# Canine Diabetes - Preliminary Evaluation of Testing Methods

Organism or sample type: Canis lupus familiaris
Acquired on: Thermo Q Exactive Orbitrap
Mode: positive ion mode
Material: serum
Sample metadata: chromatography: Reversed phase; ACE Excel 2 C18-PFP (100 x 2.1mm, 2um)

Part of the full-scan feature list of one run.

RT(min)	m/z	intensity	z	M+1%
13.36	317.6588	4.6e5	2	43
13.36	267.6455	2.4e5	-	-
13.36	318.6566	2.2e5	2	30
13.37	288.1593	1.1e6	2	34
13.37	370.2940	8.5e5	1	23
13.37	296.1457	5.9e5	2	34
13.37	298.1434	5.0e5	-	-
13.37	295.6473	2.8e5	-	-
13.37	184.0731	2.0e5	-	-
13.37	297.1457	1.3e6	2	29
13.37	504.3070	3.4e5	1	29
13.39	167.0699	1.4e6	1	10
13.39	89.0081	5.7e5	-	-
13.39	92.5031	2.0e5	-	-
13.39	149.0593	1.9e5	-	-
13.39	167.9982	2.2e5	-	-
13.40	295.2258	2.7e5	-	-
13.41	92.5031	2.2e5	-	-
13.41	91.0084	2.7e5	-	-
13.41	116.5240	3.3e5	-	-
13.42	124.0867	1.1e6	-	-
13.42	111.0507	2.5e5	-	-
13.42	99.0137	1.8e5	-	-
13.43	225.1478	2.1e5	-	-
13.43	396.3308	1.9e5	1	29
13.43	296.6351	3.6e5	-	-
13.43	92.5031	2.1e5	-	-
13.44	267.1358	2.2e5	2	27
13.45	110.9900	2.2e5	-	-
13.45	480.3074	6.4e5	1	26
13.45	292.6538	5.9e5	1	9
13.45	301.2153	4.6e5	1	22
13.46	301.6402	8.1e5	2	36
13.46	568.3359	2.9e5	1	30
13.46	302.6380	3.2e5	2	35
13.46	300.6404	3.1e5	2	31
13.47	293.1557	1.8e5	-	-
13.48	89.0080	6.3e5	-	-
13.48	193.5035	2.0e5	-	-
13.49	214.2523	8.5e5	1	15
